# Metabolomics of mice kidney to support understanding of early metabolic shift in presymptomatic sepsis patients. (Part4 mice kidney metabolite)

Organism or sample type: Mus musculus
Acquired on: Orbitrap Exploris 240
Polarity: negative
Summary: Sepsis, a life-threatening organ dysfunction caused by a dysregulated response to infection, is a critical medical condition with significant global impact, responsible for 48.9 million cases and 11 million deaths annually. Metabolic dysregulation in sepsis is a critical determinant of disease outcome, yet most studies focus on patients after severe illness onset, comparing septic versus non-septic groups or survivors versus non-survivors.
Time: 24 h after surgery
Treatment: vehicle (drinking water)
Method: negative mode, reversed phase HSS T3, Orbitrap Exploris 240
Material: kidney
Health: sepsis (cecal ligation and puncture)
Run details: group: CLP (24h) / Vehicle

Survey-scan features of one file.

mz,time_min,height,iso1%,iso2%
656.715,3.67,1.0e5,33,17
213.873,3.70,1.2e5,-,-
134.047,3.70,1.1e5,-,-
169.907,3.71,7.5e4,-,-
165.005,3.77,4.1e5,-,-
199.899,3.77,2.0e5,-,-
248.904,3.77,1.1e5,-,-
91.912,3.77,9.5e4,-,-
116.929,3.78,3.0e5,-,-
163.941,3.78,2.4e5,-,-
303.913,3.78,1.1e5,-,-
102.934,3.78,7.8e4,-,-
237.934,3.80,8.8e4,-,-
247.963,3.80,8.4e4,-,-
389.002,3.82,1.3e5,-,-
596.882,3.83,1.2e5,36,9
316.109,3.84,5.5e5,16,-
276.018,3.84,4.5e5,9,6
474.092,3.84,4.3e5,19,-
491.194,3.84,4.0e5,25,-
350.070,3.84,3.5e5,16,30
445.188,3.84,3.2e5,25,-
265.989,3.84,2.3e5,7,37
220.991,3.84,2.2e5,-,-
358.103,3.84,2.2e5,15,-
284.025,3.84,1.8e5,9,-
160.842,3.84,1.8e5,-,-
162.839,3.84,1.7e5,-,-
321.015,3.84,1.7e5,10,-
266.978,3.84,1.3e5,-,-
222.992,3.84,1.1e5,-,-
681.971,3.84,1.0e5,38,-
255.961,3.84,9.9e4,-,-
559.181,3.84,9.6e4,33,-
306.080,3.84,8.5e4,-,-
373.076,3.84,7.6e4,-,-
314.094,3.84,7.4e4,-,-
264.981,3.85,3.8e5,-,-
428.086,3.85,3.4e5,18,-
433.948,3.85,2.8e5,27,8
254.952,3.85,1.9e5,-,-
256.949,3.85,1.2e5,-,-
332.968,3.85,1.1e5,-,-
273.015,3.85,1.0e5,-,-
287.987,3.85,9.6e4,-,-
377.089,3.85,7.6e4,-,-
342.997,3.86,2.8e5,14,-
213.918,3.86,8.4e4,-,-
292.926,3.86,7.7e4,-,-
132.868,3.88,1.8e5,-,-
134.865,3.89,1.5e5,-,-
116.929,3.91,2.5e5,-,-
219.845,3.91,1.3e5,-,-
197.808,3.91,1.1e5,-,-
163.847,3.93,2.3e5,-,-
187.874,3.93,1.8e5,-,-
209.834,3.93,1.8e5,-,-
238.875,3.93,1.4e5,-,-
265.890,3.93,1.1e5,-,-
123.878,3.93,9.7e4,-,-
221.842,3.93,8.9e4,-,-
205.840,3.94,5.5e5,-,-
100.934,3.94,3.6e5,-,-
129.936,3.94,2.8e5,-,-
161.850,3.94,2.3e5,-,-
219.863,3.94,1.8e5,-,-
189.871,3.94,1.2e5,-,-
144.923,3.94,1.1e5,-,-
85.947,3.94,9.9e4,-,-
213.873,3.94,9.9e4,-,-
195.811,3.94,9.8e4,-,-
119.908,3.94,7.8e4,-,-
228.846,3.94,7.4e4,-,-
230.115,3.95,1.3e5,11,-
293.885,3.95,1.2e5,-,-
173.926,3.95,1.2e5,-,-
143.884,3.95,8.5e4,-,-
283.856,3.96,8.2e4,-,-
116.929,3.98,2.7e5,-,-
275.919,3.98,1.1e5,-,-
303.913,3.98,1.0e5,-,-
155.874,4.00,1.0e5,-,-
348.859,4.01,2.2e5,-,-
399.065,4.01,1.5e5,13,-
158.908,4.01,9.1e4,-,-
275.044,4.02,3.8e5,-,-
444.011,4.02,2.6e5,22,-
353.060,4.02,2.4e5,12,-
265.015,4.02,1.7e5,-,-
370.195,4.02,1.4e5,17,31
231.054,4.02,1.2e5,-,-
277.041,4.02,1.2e5,-,-
448.212,4.02,1.1e5,21,-
294.088,4.02,1.1e5,-,-
298.050,4.02,9.5e4,-,-
267.012,4.02,9.2e4,-,-
343.031,4.02,9.0e4,23,-
300.992,4.02,7.7e4,-,-
187.109,4.04,3.2e5,9,-
241.083,4.04,3.1e5,-,-
286.081,4.04,3.0e5,-,-
494.217,4.04,2.9e5,20,-
331.078,4.04,2.6e5,11,-
336.235,4.04,1.8e5,13,-
276.052,4.04,1.4e5,-,-
521.382,4.04,1.3e5,23,-
606.944,4.04,1.2e5,29,-
283.077,4.04,1.0e5,-,-
427.183,4.04,9.2e4,-,-
378.229,4.04,8.2e4,-,-
379.218,4.05,3.4e5,-,-
284.066,4.05,2.4e5,-,-
425.224,4.05,2.2e5,-,-
132.868,4.05,1.9e5,-,-
136.910,4.05,9.9e4,-,-
126.881,4.05,9.6e4,-,-
493.211,4.05,9.4e4,-,-
157.872,4.05,8.4e4,-,-
203.997,4.05,7.9e4,-,-
134.865,4.06,1.7e5,-,-
274.859,4.06,8.5e4,-,-
100.934,4.08,5.1e5,-,-
223.902,4.09,1.4e5,-,-
239.903,4.09,1.0e5,-,-
207.837,4.11,4.7e5,-,-
205.840,4.11,4.3e5,-,-
116.929,4.11,3.0e5,-,-
163.847,4.11,1.8e5,-,-
187.874,4.11,1.7e5,-,-
179.936,4.11,1.7e5,-,-
161.850,4.11,1.7e5,-,-
153.913,4.11,1.6e5,-,-
209.834,4.11,1.5e5,-,-
293.885,4.11,1.2e5,-,-
303.913,4.11,1.2e5,-,-
248.904,4.11,1.1e5,-,-
180.900,4.11,1.1e5,-,-
265.890,4.11,9.7e4,-,-
123.878,4.11,9.7e4,-,-
252.916,4.11,9.6e4,-,-
213.873,4.11,8.9e4,-,-
233.931,4.12,1.7e5,-,-
511.793,4.12,1.5e5,-,-
238.875,4.12,1.3e5,-,-
465.787,4.12,1.2e5,-,-
275.919,4.12,1.1e5,-,-
656.715,4.12,9.3e4,26,-
123.902,4.13,2.0e5,-,-
342.997,4.14,2.8e5,-,-
304.869,4.14,2.5e5,13,-
101.941,4.14,2.0e5,-,-
389.002,4.14,1.6e5,-,-
143.935,4.14,1.6e5,-,-
332.969,4.14,8.6e4,-,-
213.918,4.14,8.2e4,-,-
264.981,4.15,3.7e5,-,-
102.949,4.15,3.1e5,-,-
321.015,4.15,2.5e5,10,-
254.952,4.15,1.4e5,-,-
370.161,4.15,1.3e5,-,-
596.882,4.15,1.2e5,35,-
266.978,4.15,9.7e4,-,-
287.987,4.15,9.6e4,-,-
256.949,4.15,8.1e4,-,-
166.051,4.16,3.4e5,9,-
681.971,4.16,1.2e5,37,-
273.015,4.16,1.2e5,-,-
377.089,4.16,1.1e5,-,-
608.121,4.16,1.1e5,27,-
433.948,4.18,4.6e5,21,6
852.300,4.18,3.3e5,43,13
306.080,4.18,1.5e5,-,-
103.920,4.18,1.2e5,-,-
222.988,4.18,1.2e5,-,-
387.943,4.18,1.1e5,-,-
373.076,4.18,8.4e4,-,-
229.025,4.18,7.7e4,-,-
358.103,4.19,4.1e5,16,-
519.038,4.19,2.5e5,30,10
481.165,4.19,2.3e5,24,31
462.240,4.19,1.8e5,20,-
489.198,4.19,1.7e5,27,-
213.010,4.19,1.6e5,-,-
937.389,4.19,1.5e5,45,-
89.941,4.19,1.2e5,-,-
767.060,4.19,1.1e5,36,-
421.948,4.19,8.6e4,-,-
256.031,4.19,7.7e4,-,-
565.043,4.19,7.6e4,31,-
284.025,4.20,4.3e5,11,8
220.991,4.20,3.4e5,-,-
377.151,4.20,3.2e5,18,-
559.181,4.20,2.7e5,25,-
317.021,4.20,2.4e5,15,-
363.107,4.20,2.1e5,16,33
130.087,4.20,2.1e5,-,-
255.960,4.20,2.0e5,-,-
404.109,4.20,1.8e5,17,-
369.114,4.20,1.2e5,20,-
508.184,4.20,1.2e5,25,-
257.957,4.20,1.2e5,-,-
401.198,4.20,1.1e5,18,-
507.037,4.20,1.1e5,17,23
232.028,4.20,1.0e5,-,-
443.193,4.20,1.0e5,-,-
722.213,4.20,9.5e4,32,51
396.076,4.20,8.7e4,23,36
274.022,4.20,8.4e4,-,-
402.110,4.20,8.2e4,-,-
219.983,4.20,8.0e4,-,-
170.871,4.20,7.9e4,-,-
314.094,4.20,7.4e4,-,-
219.081,4.21,4.4e5,10,-
248.023,4.21,9.3e4,-,-
87.925,4.21,8.7e4,-,-
314.114,4.21,7.8e4,-,-
235.076,4.22,2.4e5,11,-
403.087,4.22,2.3e5,20,-
317.998,4.22,1.3e5,11,-
419.082,4.22,1.2e5,14,-
474.092,4.23,4.9e5,18,-
428.086,4.23,3.3e5,21,-
102.949,4.23,2.7e5,-,-
532.220,4.23,8.0e4,-,-
307.969,4.23,7.5e4,-,-
447.131,4.24,2.3e5,23,-
342.997,4.24,2.0e5,-,-
389.002,4.24,1.0e5,-,-
332.968,4.24,8.5e4,-,-
362.042,4.25,1.4e5,20,-
352.013,4.25,1.2e5,14,28
318.131,4.25,9.6e4,-,-
187.109,4.25,8.9e4,-,-
341.984,4.27,1.1e5,-,-
234.956,4.28,4.5e5,-,-
130.051,4.28,4.1e5,-,-
279.954,4.28,3.0e5,-,-
360.062,4.28,3.0e5,13,-
116.929,4.28,2.6e5,-,-
136.028,4.28,1.8e5,-,-
233.930,4.28,1.7e5,6,-
325.959,4.28,1.7e5,-,-
264.945,4.28,1.6e5,-,-
263.959,4.28,1.4e5,-,-
365.043,4.28,1.3e5,32,-
88.040,4.28,1.1e5,-,-
92.025,4.28,8.7e4,-,-
275.959,4.28,8.6e4,-,-
314.057,4.28,8.2e4,-,-
274.973,4.29,5.0e5,9,-
163.941,4.29,1.4e5,-,-
239.903,4.29,1.2e5,-,-
179.936,4.29,1.1e5,-,-
516.925,4.29,7.7e4,28,44
286.188,4.31,4.3e5,13,-
261.942,4.31,2.0e5,-,-
73.030,4.31,1.8e5,-,-
241.884,4.32,2.9e5,11,58
251.913,4.32,2.4e5,19,34
359.157,4.32,1.3e5,-,-
175.025,4.32,8.9e4,-,-
197.902,4.33,2.6e5,-,-
303.914,4.33,1.1e5,-,-
248.904,4.33,7.8e4,-,-
199.899,4.33,7.7e4,-,-
223.902,4.35,8.9e4,-,-
511.793,4.35,8.3e4,23,-
161.850,4.35,7.8e4,-,-
207.837,4.36,2.1e5,-,-
160.842,4.36,2.1e5,-,-
162.839,4.36,2.0e5,-,-
205.840,4.36,1.9e5,-,-
219.845,4.36,1.6e5,-,-
229.874,4.36,1.5e5,-,-
352.101,4.36,1.4e5,-,-
180.900,4.36,9.7e4,-,-
307.856,4.36,9.6e4,-,-
336.859,4.36,9.2e4,-,-
221.843,4.36,9.1e4,-,-
163.847,4.36,8.8e4,-,-
180.973,4.36,8.7e4,-,-
238.875,4.36,8.5e4,-,-
126.881,4.36,8.5e4,-,-
155.874,4.36,8.4e4,-,-
192.981,4.37,1.7e5,-,-
219.863,4.37,9.3e4,-,-
100.934,4.38,2.9e5,-,-
137.036,4.38,2.7e5,-,-
341.984,4.38,2.7e5,-,-
343.981,4.38,1.5e5,-,-
173.926,4.38,9.9e4,-,-
85.947,4.38,8.4e4,-,-
144.923,4.38,8.0e4,-,-
362.042,4.39,2.1e5,-,-
352.013,4.39,1.5e5,-,-
317.044,4.39,1.2e5,-,-
300.042,4.39,1.1e5,-,-
401.215,4.39,8.4e4,-,-
324.989,4.40,5.0e5,-,-
262.087,4.40,3.9e5,-,-
244.130,4.40,3.9e5,11,-
483.927,4.40,3.0e5,31,8
331.112,4.40,2.9e5,-,-
232.931,4.40,2.8e5,15,-
188.941,4.40,2.3e5,12,-
497.110,4.40,1.8e5,25,-
487.081,4.40,1.5e5,-,-
218.117,4.40,1.5e5,-,-
358.047,4.40,1.4e5,-,-
185.947,4.40,1.3e5,-,-
157.931,4.40,1.2e5,-,-
143.952,4.40,1.1e5,-,-
370.994,4.40,9.3e4,-,-
488.158,4.40,9.0e4,-,-
506.063,4.42,4.5e5,24,-
461.065,4.42,4.4e5,23,-
325.997,4.42,4.1e5,13,12
367.000,4.42,4.0e5,20,5
596.134,4.42,3.9e5,36,-
460.057,4.42,3.7e5,-,-
191.020,4.42,2.6e5,6,-
451.036,4.42,2.4e5,-,-
383.122,4.42,2.3e5,-,-
288.120,4.42,2.2e5,-,-
641.131,4.42,1.5e5,-,-
229.937,4.42,1.5e5,-,-
175.942,4.42,1.1e5,-,-
334.005,4.42,1.1e5,-,-
437.922,4.42,1.0e5,20,-
301.104,4.42,8.8e4,-,-
453.034,4.42,8.5e4,-,-
243.099,4.42,8.4e4,-,-
373.173,4.42,8.1e4,-,-
336.168,4.43,3.7e5,-,-
305.939,4.43,1.6e5,9,75
315.968,4.43,1.2e5,-,-
343.995,4.43,9.6e4,16,-
346.125,4.43,9.4e4,-,-
205.065,4.44,5.4e5,6,-
231.099,4.45,2.8e5,8,-
213.088,4.45,1.6e5,-,-
642.286,4.45,1.4e5,-,-
349.988,4.45,8.6e4,-,-
364.003,4.46,2.0e5,-,-
343.210,4.46,1.8e5,-,-
267.146,4.47,2.8e5,15,-
353.974,4.47,1.9e5,-,-
343.946,4.47,1.8e5,-,-
318.131,4.47,1.7e5,-,-
308.162,4.47,1.6e5,-,-
345.942,4.47,1.3e5,-,-
352.100,4.48,1.5e5,-,-
180.900,4.48,1.1e5,-,-
511.792,4.48,8.2e4,24,-
137.899,4.50,3.2e5,-,-
197.902,4.50,2.2e5,-,-
207.837,4.50,2.2e5,-,-
205.840,4.50,2.2e5,-,-
123.902,4.50,1.1e5,-,-
161.850,4.50,9.8e4,-,-
163.847,4.50,9.2e4,-,-
199.899,4.50,8.7e4,-,-
303.913,4.50,8.6e4,-,-
197.808,4.50,8.6e4,-,-
238.875,4.50,8.3e4,-,-
211.918,4.50,8.3e4,-,-
258.182,4.50,8.1e4,-,-
465.787,4.50,8.1e4,-,-
248.904,4.50,8.1e4,-,-
236.930,4.50,7.7e4,-,-
293.885,4.50,7.6e4,-,-
257.819,4.50,7.6e4,-,-
223.902,4.50,7.5e4,-,-
209.834,4.50,7.4e4,-,-
237.934,4.51,4.2e5,-,-
229.902,4.51,2.2e5,-,-
329.220,4.51,8.0e4,-,-
277.086,4.52,3.1e5,11,-
247.962,4.52,3.1e5,-,-
160.842,4.52,2.9e5,-,-
162.839,4.52,2.7e5,5,34
132.868,4.52,2.2e5,-,-
103.040,4.52,1.9e5,-,-
134.865,4.52,1.6e5,-,-
239.931,4.52,1.2e5,-,-
126.881,4.52,1.2e5,-,-
136.910,4.52,1.2e5,-,-
432.174,4.52,1.1e5,-,-
155.874,4.52,1.1e5,-,-
260.125,4.52,8.8e4,-,-
170.871,4.52,8.8e4,-,-
183.848,4.52,8.4e4,-,-
157.872,4.52,8.0e4,-,-
468.016,4.53,1.4e5,-,-
469.023,4.53,1.0e5,-,-
387.225,4.54,8.3e4,-,-
244.130,4.54,8.3e4,-,-
152.023,4.55,1.7e5,-,-
250.951,4.55,1.3e5,-,-
313.959,4.57,3.0e5,10,-
